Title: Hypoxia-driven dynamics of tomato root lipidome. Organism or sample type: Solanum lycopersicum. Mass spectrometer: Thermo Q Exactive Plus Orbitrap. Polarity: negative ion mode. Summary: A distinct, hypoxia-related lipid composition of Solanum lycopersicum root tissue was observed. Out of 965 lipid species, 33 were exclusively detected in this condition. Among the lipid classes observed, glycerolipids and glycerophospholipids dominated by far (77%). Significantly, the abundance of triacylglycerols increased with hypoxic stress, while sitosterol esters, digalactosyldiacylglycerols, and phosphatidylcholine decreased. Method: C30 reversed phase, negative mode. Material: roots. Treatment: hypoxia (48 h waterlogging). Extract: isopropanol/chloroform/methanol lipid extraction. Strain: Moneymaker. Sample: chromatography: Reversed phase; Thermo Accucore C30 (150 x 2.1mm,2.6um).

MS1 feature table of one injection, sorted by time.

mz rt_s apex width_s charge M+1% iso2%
214.9088 481 7.0e4 80 - - -
152.9948 481 6.3e4 59 - - -
215.8455 481 5.9e4 38 - - -
144.8665 484 9.6e4 11 - - -
144.9174 484 8.4e4 21 - - -
201.8488 484 7.1e4 41 - - -
111.0075 484 6.1e4 38 - - -
305.8970 484 5.2e4 32 - - -
301.9041 486 8.9e4 70 - - -
118.9314 487 1.3e5 54 - - -
116.9237 487 1.1e5 21 - - -
117.9238 489 2.2e5 24 - - -
112.9884 489 1.2e5 54 - - -
144.9283 489 1.0e5 41 - - -
610.4093 489 9.5e4 24 - - -
204.8820 489 5.4e4 70 - - -
113.0231 491 1.8e5 10 - - -
415.3432 491 8.8e4 16 - - -
627.4478 492 1.3e5 19 1 30 -
605.4063 494 2.5e5 17 1 38 -
842.5552 494 9.4e4 32 1 52 -
116.9229 494 8.3e4 59 - - -
499.3643 494 6.2e4 26 - - -
115.9153 495 1.7e5 33 - - -
158.9677 495 1.3e5 35 - - -
158.9687 495 1.0e5 29 - - -
132.9170 495 5.7e4 16 - - -
112.9809 497 9.7e4 14 - - -
127.0389 498 9.9e4 72 - - -
287.9038 498 7.5e4 67 - - -
597.1889 498 6.4e4 29 - - -
112.9802 500 1.2e5 21 - - -
112.9875 500 9.1e4 27 - - -
527.3955 500 7.7e4 21 - - -
580.3623 502 5.0e5 13 1 34 8
707.4049 502 1.2e5 10 1 36 -
173.9254 503 2.1e5 70 - - -
113.0234 503 1.7e5 6 - - -
112.9976 503 5.2e4 18 - - -
522.3566 505 4.7e5 11 1 28 6
134.9206 505 2.3e5 136 - - -
115.8786 505 1.6e5 46 - - -
116.9237 505 1.1e5 8 - - -
106.9171 505 1.1e5 164 - - -
101.9227 506 1.8e5 102 - - -
116.9315 506 9.2e4 86 - - -
825.4565 508 2.3e5 8 1 46 -
734.4772 508 1.3e5 10 1 47 -
923.5062 508 8.5e4 11 1 39 -
754.5031 508 8.5e4 16 1 54 -
832.5357 508 6.6e4 10 - - -
158.8921 508 5.8e4 29 - - -
204.9399 510 6.6e4 83 - - -
513.3796 511 1.2e5 22 1 37 -
112.9450 511 1.2e5 33 - - -
156.8939 511 9.5e4 54 - - -
744.4830 511 6.3e4 11 - - -
840.5400 513 8.0e4 27 1 60 -
116.8870 513 7.2e4 37 - - -
112.9977 514 5.8e4 14 - - -
641.4636 516 2.1e5 17 1 52 -
327.2907 516 1.2e5 19 1 30 -
228.9055 518 8.2e4 112 - - -
729.1788 518 5.2e4 11 - - -
144.9162 519 1.1e5 70 - - -
164.8945 519 6.7e4 72 - - -
100.9287 519 6.1e4 33 - - -
117.9238 521 2.1e5 38 - - -
113.0229 521 1.7e5 19 - - -
115.9153 521 1.6e5 49 - - -
112.9801 521 1.4e5 30 - - -
567.3669 521 9.7e4 9 1 30 -
183.0656 521 6.0e4 14 - - -
115.9589 522 1.2e5 11 - - -
116.9238 522 9.8e4 29 - - -
144.9176 522 9.1e4 16 - - -
332.8554 522 6.2e4 43 - - -
100.9245 524 5.1e5 25 - - -
144.9280 524 1.0e5 17 - - -
144.8656 524 9.8e4 59 - - -
564.3670 524 6.6e4 11 - - -
695.4744 527 6.8e4 19 1 57 -
399.3482 529 1.3e5 10 1 26 -
752.4878 529 6.8e4 24 1 56 -
226.9781 530 2.7e5 54 - - -
336.8558 530 1.8e5 70 - - -
114.9885 530 9.7e4 16 - - -
116.8860 530 8.5e4 54 - - -
193.0864 530 7.7e4 30 - - -
246.8236 530 5.3e4 25 - - -
113.9876 532 4.7e5 78 - - -
130.9278 532 4.3e5 76 - - -
429.1897 532 2.1e5 13 1 13 -
542.1648 532 1.9e5 11 - - -
115.8793 532 1.5e5 43 - - -
112.9803 532 1.5e5 59 - - -
112.9456 532 1.4e5 25 - - -
158.9095 532 1.4e5 14 - - -
248.9604 532 9.5e4 13 - - -
338.8578 532 8.5e4 91 - - -
280.8984 532 6.5e4 13 - - -
112.9882 533 1.3e5 65 - - -
333.8560 533 1.2e5 126 - - -
242.9057 533 9.4e4 125 - - -
112.9977 533 6.5e4 11 - - -
160.9174 535 2.6e5 273 - - -
794.4984 535 2.5e5 16 1 47 -
334.8549 535 1.3e5 114 - - -
160.9901 535 1.0e5 201 - - -
639.4481 535 5.4e4 21 - - -
527.3954 537 4.1e5 21 - - -
112.9805 537 1.5e5 43 - - -
158.9683 537 1.4e5 53 - - -
158.9108 537 1.4e5 6 - - -
330.8570 537 1.2e5 59 - - -
844.5708 537 9.8e4 22 1 47 -
543.1662 537 7.5e4 11 - - -
144.9286 537 7.3e4 29 - - -
593.4062 538 2.6e5 8 1 38 -
117.9237 538 2.2e5 19 - - -
283.2645 538 1.8e5 10 1 20 -
158.9676 538 1.7e5 33 - - -
158.9815 538 1.7e5 35 - - -
329.2699 538 1.1e5 14 - - -
188.8870 538 1.0e5 27 - - -
135.8936 538 1.0e5 40 - - -
116.9238 538 1.0e5 22 - - -
335.8562 538 9.1e4 67 - - -
399.1844 538 6.1e4 13 - - -
113.0231 540 2.0e5 24 - - -
159.0402 540 1.4e5 32 - - -
115.9603 540 1.4e5 32 - - -
158.9080 542 9.5e4 19 - - -
528.3986 545 1.5e5 16 - - -
193.9307 545 6.8e4 34 - - -
117.9178 546 5.5e5 10 - - -
115.9224 546 2.0e5 22 - - -
683.4741 546 1.7e5 21 1 42 14
112.9976 546 5.5e4 10 - - -
121.0282 548 3.0e5 231 - - -
619.4218 550 3.6e5 19 1 40 11
399.3481 553 1.5e5 8 1 27 -
115.9150 553 1.2e5 24 - - -
112.9809 554 1.2e5 26 - - -
706.4458 554 9.6e4 13 1 37 -
144.9795 554 8.5e4 96 - - -
837.4833 556 1.9e5 8 1 65 -
112.9461 557 1.3e5 34 - - -
194.0816 557 1.3e5 312 - - -
197.8560 557 7.8e4 11 - - -
144.8668 557 6.0e4 13 - - -
144.9298 559 6.3e4 5 - - -
594.3780 561 2.4e5 13 1 36 -
113.0239 561 1.3e5 8 - - -
257.9085 561 1.1e5 30 - - -
213.9183 561 5.7e4 29 - - -
633.4373 564 1.1e5 10 1 47 -
756.4828 566 6.2e4 14 - - -
789.4801 567 3.4e5 13 1 45 -
820.5140 567 1.5e5 16 1 62 -
115.9152 567 8.4e4 14 - - -
669.4589 569 1.7e5 10 1 38 -
112.9882 569 1.5e5 63 - - -
608.3939 569 1.5e5 18 1 48 -
588.4308 569 1.3e5 11 1 34 -
663.4037 569 1.1e5 18 1 56 -
842.5554 569 6.3e4 26 - - -
332.8268 569 6.1e4 29 - - -
808.5141 569 5.2e4 13 1 45 -
100.9245 570 4.8e5 18 - - -
417.8759 570 2.3e5 18 1 34 17
112.9450 570 1.4e5 59 - - -
144.9280 570 7.8e4 42 - - -
117.9178 572 5.4e5 21 - - -
199.8504 572 5.3e5 32 1 23 -
303.8986 572 4.9e5 32 1 23 -
801.4571 572 8.0e4 11 - - -
301.9042 572 6.8e4 16 - - -
816.5398 572 6.7e4 14 1 65 -
293.8700 572 5.9e4 18 - - -
158.8922 572 5.6e4 62 - - -
697.4903 574 2.0e5 14 1 30 -
148.9380 574 1.2e5 146 - - -
116.9231 574 9.1e4 35 - - -
607.4219 577 2.1e5 13 1 36 -
341.3062 577 8.5e4 18 - - -
130.9278 578 3.7e5 43 - - -
115.9151 578 1.4e5 30 - - -
330.8570 578 1.1e5 27 - - -
116.9315 578 9.1e4 46 - - -
116.8862 578 9.0e4 51 - - -
778.4667 578 8.4e4 16 1 45 -
116.9235 578 8.3e4 29 - - -
244.8486 578 5.8e4 16 - - -
112.9460 580 1.3e5 18 - - -
115.0388 580 8.4e4 259 - - -
332.8554 580 7.3e4 19 - - -
803.4699 580 5.6e4 11 - - -
765.4717 583 1.5e5 8 1 47 -
115.8796 583 1.3e5 18 - - -
158.9107 583 1.1e5 19 - - -
157.9000 583 1.0e5 182 - - -
117.9238 585 1.9e5 27 - - -
115.9604 585 1.4e5 30 - - -
803.1975 585 1.2e5 13 1 78 64
158.9688 585 1.2e5 16 - - -
762.4717 585 9.3e4 11 1 41 -
158.9677 586 1.6e5 45 - - -
115.9157 586 1.4e5 6 - - -
113.0239 586 9.0e4 13 - - -
116.9691 586 6.4e4 32 - - -
127.0388 588 9.1e4 46 - - -
429.2946 590 1.4e5 11 1 27 -
619.4219 591 3.8e5 14 1 38 13
683.4743 591 2.6e5 16 1 40 -
130.9278 594 3.9e5 26 - - -
158.9815 594 1.5e5 21 - - -
159.0385 594 1.2e5 30 - - -
407.1689 594 7.9e4 74 - - -
144.9283 596 8.9e4 21 - - -
206.8827 596 8.4e4 21 - - -
116.9677 596 8.2e4 29 - - -
132.9275 596 5.4e4 26 - - -
112.9805 598 1.5e5 46 - - -
260.8991 598 1.3e5 13 - - -
116.9237 598 9.0e4 18 - - -
115.9405 598 8.4e4 94 - - -
144.9796 598 8.1e4 46 - - -
193.9308 598 6.3e4 71 - - -
158.8920 598 5.3e4 10 - - -
100.9245 599 5.4e5 27 - - -
115.9151 599 1.4e5 11 - - -
829.4881 599 1.2e5 16 1 52 -
144.9160 599 9.2e4 32 - - -
118.9351 601 1.9e5 328 - - -
417.8759 601 1.9e5 10 1 33 -
128.9273 601 1.5e5 42 - - -
115.8788 601 1.5e5 53 - - -
160.9345 601 1.2e5 14 - - -
304.8987 601 9.0e4 13 - - -
590.4465 601 8.2e4 6 - - -
633.4378 602 1.4e5 11 1 40 -
112.9882 602 1.3e5 55 - - -
332.8267 602 6.5e4 11 - - -
112.9977 602 6.1e4 21 - - -
711.5055 602 5.8e4 13 - - -
237.0802 604 5.6e4 140 - - -
355.3223 604 5.2e4 8 - - -
597.1889 606 1.2e5 19 - - -
638.4405 607 2.0e5 16 1 39 -
109.1778 610 6.9e4 7 - - -
730.5108 610 5.5e4 8 - - -
839.4984 612 2.9e5 8 1 63 20
669.4957 612 7.1e4 15 - - -
697.4900 615 4.1e5 8 1 42 11
708.4616 615 2.6e5 18 1 43 17
971.4586 615 6.1e4 15 1 57 -
551.1992 615 5.7e4 18 - - -
817.4881 616 3.0e5 8 1 48 -
112.9804 616 1.2e5 13 - - -
399.3481 616 1.1e5 13 1 29 -
691.4348 617 4.8e5 31 1 44 -
728.5329 617 6.7e4 10 - - -
437.2058 617 5.6e4 19 - - -
109.0664 619 1.8e5 16 - - -
109.1779 619 1.0e5 8 - - -
608.3937 620 2.4e5 14 1 27 -
136.8905 623 2.0e5 14 - - -
117.9178 625 5.1e5 17 - - -
219.8782 625 2.5e5 21 - - -
336.8557 625 2.0e5 11 - - -
190.8876 625 1.9e5 11 - - -
334.8548 625 1.3e5 50 - - -
333.8560 625 1.3e5 50 - - -
184.8890 625 1.2e5 15 - - -
157.9000 625 1.1e5 53 - - -
135.8936 625 8.3e4 13 - - -
186.8873 625 7.2e4 16 - - -
144.9282 625 6.2e4 19 - - -
242.9057 625 5.9e4 50 - - -
222.8778 627 4.5e5 15 - - -
220.8771 627 3.1e5 15 - - -
216.8792 627 2.8e5 14 - - -
224.8799 627 2.1e5 13 - - -
134.9206 627 1.9e5 20 - - -
806.4981 627 1.8e5 16 1 63 -
221.8784 627 1.7e5 16 - - -
218.8775 627 1.5e5 18 - - -
115.9151 627 1.3e5 29 - - -
330.8571 627 1.2e5 14 - - -
187.8881 627 1.1e5 18 - - -
780.4825 627 9.9e4 13 1 38 -
338.8578 627 9.0e4 10 - - -
335.8563 627 8.6e4 48 - - -
116.9227 627 8.4e4 47 - - -
189.8883 627 7.3e4 11 - - -
192.8897 627 6.0e4 18 - - -
545.3571 630 8.1e4 8 1 36 -
791.4953 630 6.6e4 11 1 65 -
112.9803 631 1.6e5 55 - - -
113.9876 633 5.0e5 87 - - -
574.4511 633 3.1e5 8 1 36 -
712.4924 633 1.0e5 8 - - -
112.9977 633 6.4e4 31 - - -
144.9800 633 6.1e4 41 - - -
591.4304 635 2.7e5 8 1 45 -
810.5294 635 2.3e5 11 1 49 14
112.9798 635 1.3e5 10 - - -
796.5138 636 2.8e5 14 1 41 -
643.1787 636 2.7e5 26 1 53 22
597.1889 636 1.5e5 42 1 49 -
158.9683 636 1.3e5 43 - - -
158.9677 636 1.3e5 30 - - -
116.9233 636 7.3e4 42 - - -
595.3986 636 7.3e4 10 - - -
100.9245 638 4.8e5 26 - - -
789.5165 638 1.6e5 11 1 48 -
113.0232 638 1.6e5 11 - - -
115.9606 638 1.1e5 34 - - -
159.0406 638 1.1e5 29 - - -
583.1366 638 9.6e4 21 1 22 -
629.1270 638 9.4e4 43 1 45 -
401.3274 638 9.1e4 13 - - -
437.2058 638 7.3e4 42 - - -
711.5057 638 5.3e4 16 - - -
843.5037 639 9.7e4 8 - - -
144.9176 639 6.8e4 13 - - -
772.5136 641 4.3e5 14 1 49 -
260.8990 641 1.2e5 50 - - -
784.5143 641 7.9e4 26 1 53 -
760.5139 641 7.4e4 11 - - -
100.9245 643 5.2e5 13 - - -
199.8504 643 4.8e5 48 - - -
130.9277 643 3.7e5 22 - - -
256.9064 643 2.0e5 50 - - -
805.4869 643 1.3e5 8 - - -
128.9273 643 1.2e5 56 - - -
116.9315 643 8.6e4 45 - - -
116.8862 643 7.7e4 40 - - -
197.8560 643 6.6e4 32 - - -
303.8986 644 4.4e5 38 1 27 10
160.9174 644 2.6e5 53 - - -
117.9238 644 2.0e5 56 - - -
145.9256 644 1.8e5 55 - - -
729.4710 644 1.6e5 10 1 55 -
114.9886 644 1.3e5 138 - - -
257.9085 644 1.0e5 47 - - -
244.8486 644 5.5e4 37 - - -
259.9007 646 4.2e5 38 - - -
201.8585 646 2.3e5 50 - - -
144.8659 646 8.8e4 40 - - -
332.8555 646 8.3e4 29 - - -
709.4649 646 5.6e4 26 - - -
213.9102 647 1.7e5 51 - - -
115.9236 647 1.4e5 34 - - -
127.0389 647 9.7e4 55 - - -
417.8760 649 1.6e5 35 1 41 -
198.8638 649 1.2e5 35 - - -
561.4195 649 6.1e4 14 - - -
618.4776 651 2.9e5 19 1 45 9
160.9345 651 1.1e5 43 - - -
210.9159 651 9.0e4 48 - - -
144.9282 651 8.5e4 30 - - -
206.8827 651 8.0e4 42 - - -
778.5032 652 3.5e5 14 1 39 -
824.5451 652 1.9e5 14 1 46 -
115.9590 652 1.3e5 22 - - -
115.9150 652 1.2e5 14 - - -
842.5556 652 9.1e4 14 - - -
228.9055 652 8.9e4 51 - - -
176.9124 652 7.8e4 29 - - -
144.9778 652 7.6e4 29 - - -
116.9674 652 7.4e4 22 - - -
307.9044 652 5.5e4 27 - - -
113.0236 654 1.9e5 8 - - -
200.8510 654 1.1e5 38 - - -
202.8568 654 6.0e4 38 - - -
162.8924 655 1.7e5 126 1 20 -
160.8917 655 1.2e5 59 - - -
332.8267 655 8.4e4 19 - - -
816.5404 655 7.5e4 27 - - -
134.9206 657 2.2e5 37 - - -
115.8790 657 1.3e5 30 - - -
118.9315 657 1.1e5 56 - - -
116.9309 657 7.5e4 50 - - -
158.8922 657 6.4e4 40 - - -
696.4614 657 6.2e4 19 1 54 -
111.0074 657 5.9e4 25 - - -
728.4872 657 5.6e4 24 - - -
722.4773 659 2.6e5 14 1 41 -
753.5265 659 7.7e4 10 - - -
161.8930 659 6.8e4 37 - - -
214.9088 659 5.5e4 50 - - -
112.9454 660 1.5e5 47 - - -
158.9096 660 1.1e5 45 - - -
708.4613 660 1.0e5 30 - - -
752.5244 660 9.0e4 10 - - -
144.9586 660 7.4e4 56 - - -
274.8959 662 1.1e5 37 - - -
717.4718 663 1.8e5 11 1 45 -
